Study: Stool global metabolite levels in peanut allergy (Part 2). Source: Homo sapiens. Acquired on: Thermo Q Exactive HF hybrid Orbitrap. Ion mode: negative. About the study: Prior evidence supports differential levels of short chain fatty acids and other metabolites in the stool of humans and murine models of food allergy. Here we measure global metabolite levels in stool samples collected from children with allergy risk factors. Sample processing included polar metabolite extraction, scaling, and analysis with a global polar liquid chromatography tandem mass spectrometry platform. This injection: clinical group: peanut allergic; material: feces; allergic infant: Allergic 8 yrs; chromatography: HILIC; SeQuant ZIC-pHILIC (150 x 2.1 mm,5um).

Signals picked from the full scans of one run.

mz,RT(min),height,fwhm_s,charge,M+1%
565.3225,3.57,1.4e5,8,-,-
243.1350,3.57,1.3e5,10,-,-
605.2970,3.57,1.2e5,8,-,-
483.2963,3.57,1.2e5,13,-,-
479.3016,3.57,1.2e5,29,-,-
271.1917,3.57,1.2e5,18,-,-
301.1659,3.57,1.2e5,12,-,-
273.1458,3.57,1.1e5,6,-,-
193.1148,3.57,7.9e4,13,-,-
212.1231,3.57,6.2e4,16,-,-
170.0940,3.57,5.7e4,19,-,-
295.1116,3.57,5.3e4,12,-,-
239.1463,3.57,4.7e4,15,-,-
169.0984,3.61,2.6e5,8,-,-
149.0276,3.61,2.5e5,11,-,-
293.1505,3.61,2.5e5,11,-,-
250.1081,3.61,1.9e5,16,-,-
407.1353,3.61,1.6e5,7,-,-
511.3268,3.61,1.4e5,23,1,49
129.0287,3.61,1.3e5,7,-,-
254.6538,3.61,1.3e5,29,-,-
213.9633,3.61,1.2e5,11,-,-
251.1287,3.61,1.2e5,7,-,-
127.5771,3.61,1.1e5,7,-,-
245.1390,3.61,1.0e5,15,-,-
359.1822,3.61,9.7e4,15,-,-
357.1912,3.61,9.6e4,21,-,-
114.9353,3.61,9.5e4,37,-,-
301.2015,3.64,2.1e5,14,-,-
321.1453,3.64,1.6e5,55,-,-
316.1873,3.64,1.5e5,17,-,-
112.9985,3.64,1.3e5,11,-,-
223.0973,3.64,9.5e4,26,-,-
175.0970,3.64,8.7e4,28,-,-
202.0283,3.64,8.6e4,8,-,-
161.0272,3.64,8.1e4,21,-,-
235.0278,3.64,7.6e4,5,-,-
429.2620,3.64,6.6e4,12,-,-
86.3550,3.64,5.7e4,7,-,-
206.9965,3.67,1.2e5,14,-,-
